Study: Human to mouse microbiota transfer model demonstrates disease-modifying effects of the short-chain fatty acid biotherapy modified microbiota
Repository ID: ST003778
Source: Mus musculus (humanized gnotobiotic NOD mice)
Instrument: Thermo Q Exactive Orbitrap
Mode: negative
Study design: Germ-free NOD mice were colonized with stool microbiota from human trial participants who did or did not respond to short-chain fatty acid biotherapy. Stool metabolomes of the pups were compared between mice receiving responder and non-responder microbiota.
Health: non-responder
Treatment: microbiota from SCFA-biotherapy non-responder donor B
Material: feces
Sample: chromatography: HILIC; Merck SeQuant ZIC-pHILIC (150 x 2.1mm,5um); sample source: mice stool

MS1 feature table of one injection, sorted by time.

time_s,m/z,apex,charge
1025,953.451,7.7e5,1
1025,711.209,6.6e5,1
1025,439.085,4.5e5,-
1025,187.054,3.0e5,-
1025,361.111,2.6e5,-
1026,579.226,1.3e6,-
1026,657.281,9.8e5,-
1026,625.224,3.2e5,-
1026,380.141,2.7e5,-
1027,299.136,1.5e6,1
1027,695.235,5.0e5,-
1027,283.055,3.9e5,-
1027,131.082,3.5e5,-
1027,146.046,2.8e5,-
1027,294.083,2.7e5,-
1027,166.984,2.5e5,-
1028,243.062,1.8e6,-
1028,377.085,1.4e6,-
1028,415.122,4.8e5,-
1028,617.181,3.7e5,-
1028,397.209,3.4e5,-
1028,267.017,2.9e5,-
1029,450.209,2.1e6,-
1029,375.116,1.1e6,1
1029,291.156,6.8e5,-
1029,353.124,4.6e5,-
1029,580.229,2.8e5,-
1030,389.168,1.2e6,-
1030,317.085,1.1e6,-
1030,299.029,8.2e5,-
1030,438.125,6.4e5,-
1030,658.284,4.2e5,-
1030,259.023,3.8e5,-
1030,390.145,2.8e5,-
1030,178.072,2.4e5,-
1031,130.033,5.0e5,-
1032,515.125,4.9e5,-
1033,322.078,1.7e6,-
1033,489.303,5.5e5,-
1033,400.147,5.0e5,-
1033,191.020,3.5e5,-
1033,388.183,3.5e5,-
1033,95.980,2.7e5,-
1033,333.142,9.7e5,1
1033,419.178,3.7e5,-
1034,451.191,1.4e6,1
1034,336.094,3.2e5,-
1035,325.107,5.5e5,-
1035,348.105,4.7e5,-
1036,304.079,6.0e5,-
1036,380.077,4.4e5,-
1037,449.188,3.5e5,-
1038,276.072,9.6e5,-
1039,665.214,5.6e5,-
1040,329.133,2.4e5,-
1041,345.109,4.0e5,-
1041,189.088,2.5e5,-
1042,226.036,5.0e5,-
1042,361.100,2.5e5,-
1043,423.199,4.7e5,-
1044,275.136,1.0e6,1
1044,289.140,3.6e5,-
1044,446.189,2.5e5,1
1045,411.108,6.4e5,1
1045,351.098,5.7e5,-
1046,276.120,3.6e5,1
1047,179.056,8.0e5,-
1047,398.193,5.0e5,-
1047,251.140,4.5e5,1
1048,420.156,2.3e6,1
1048,359.119,4.6e5,-
1050,190.051,4.8e5,2
1050,198.041,2.5e5,-
1050,424.196,2.5e5,-
1051,318.095,3.3e5,-
1051,278.045,3.3e5,-
1053,402.199,2.9e5,-
1056,275.089,9.8e5,1
1057,456.136,6.1e5,1
1058,188.020,3.0e5,-
1058,548.173,3.7e5,-
1059,261.073,1.2e6,-
1059,436.194,5.0e5,-
1059,261.146,2.4e5,-
1060,241.059,4.0e5,-
1060,251.023,3.8e5,-
1060,185.549,2.7e5,2
1060,258.005,2.4e5,-
1061,319.162,1.9e6,1
1061,234.992,2.4e5,-
1061,403.158,2.4e5,-
1062,333.142,6.6e5,-
1063,305.034,2.0e6,1
1063,372.105,8.5e5,-
1063,225.086,7.8e5,1
1063,213.007,7.1e5,-
1064,295.049,4.9e5,-
1064,258.062,3.2e5,-
1066,330.050,2.4e5,-
1067,323.146,3.4e5,-
1068,358.089,5.1e5,1
1068,262.057,3.3e5,-
1068,422.178,3.2e5,-
1068,260.125,2.6e5,-
1069,534.157,4.2e5,1
1070,241.012,1.1e6,1
1070,377.168,6.1e5,1
1071,286.006,2.4e5,-
1072,369.067,7.1e5,1
1073,205.035,2.7e5,-
1073,219.099,2.6e5,-
1074,246.062,9.7e5,1
1074,305.147,4.0e5,1
1076,379.093,1.1e6,1
1077,178.966,7.1e5,-
1077,325.072,4.0e5,-
1077,237.040,2.9e5,1
1077,289.069,2.6e5,1
1078,152.986,4.3e5,-
1078,263.041,3.2e5,-
1078,423.125,2.9e5,1
1081,379.172,3.4e5,-
1081,249.005,2.9e5,1
1082,274.057,5.1e5,1
1082,349.161,2.6e5,-
1084,380.076,5.5e5,1
1086,231.051,2.4e5,-
1087,479.199,2.1e6,1
1089,225.007,1.1e6,1
1090,243.018,1.2e6,1
1090,359.124,4.8e5,-
1092,339.087,2.8e5,-
1093,96.960,1.0e6,-
1093,515.327,3.2e5,-
1094,381.108,1.2e6,-
1094,232.046,2.4e5,-
1099,514.324,1.1e6,-
1099,244.167,5.6e5,-
1099,318.095,2.4e5,-
1100,219.051,2.5e5,-
1101,337.162,3.2e5,1
1102,168.981,7.9e5,-
1103,96.960,1.9e6,-
1103,357.140,8.9e5,1
1103,241.002,6.5e5,1
1103,253.002,5.3e5,-
1103,363.098,2.4e5,-
1103,373.104,2.4e5,1
1105,344.074,2.9e5,-
1105,433.123,2.6e5,-
1106,262.057,6.5e5,-
1106,244.046,6.5e5,-
1108,431.189,2.4e5,-
1113,96.970,7.5e5,-
1115,281.031,7.9e5,-
1115,212.989,2.9e5,1
1115,286.024,2.3e5,-
1116,205.035,4.5e5,-
1116,230.999,3.6e5,-
1118,129.019,1.0e6,1
1118,337.078,4.2e5,-
1118,268.046,3.8e5,-
1120,182.997,5.3e5,-
1120,198.992,2.9e5,-
1121,279.018,8.5e5,1
1121,358.089,4.5e5,1
1121,174.012,2.5e5,-
1122,111.009,7.7e5,1
1123,220.976,1.5e6,1
1123,88.988,9.2e5,-
1123,301.023,3.5e5,-
1123,294.994,2.7e5,-
1124,175.025,1.5e6,1
1124,390.115,7.5e5,-
1124,260.041,4.1e5,1
1124,424.151,3.5e5,1
1124,208.976,2.5e5,-
1126,152.918,7.8e5,-
1126,98.956,5.2e5,-
1126,136.940,3.1e5,1
1127,194.927,7.8e5,-
1127,285.028,6.0e5,1
1127,216.909,5.3e5,-
1128,118.942,2.0e6,-
1128,376.099,7.3e5,-
1129,355.034,3.3e5,1
1129,234.992,2.5e5,-
1130,158.934,3.7e5,-
1131,264.018,3.5e5,-
1140,138.971,6.8e5,-
1144,349.162,1.1e6,-
1145,317.051,8.3e5,1
1145,344.074,3.2e5,-
1148,96.970,6.6e5,-
1152,259.013,4.3e5,1
1153,381.108,9.6e5,1
1154,210.992,7.8e5,1
1160,295.049,3.2e5,1
1161,261.007,7.8e5,-
1164,254.013,9.0e5,1
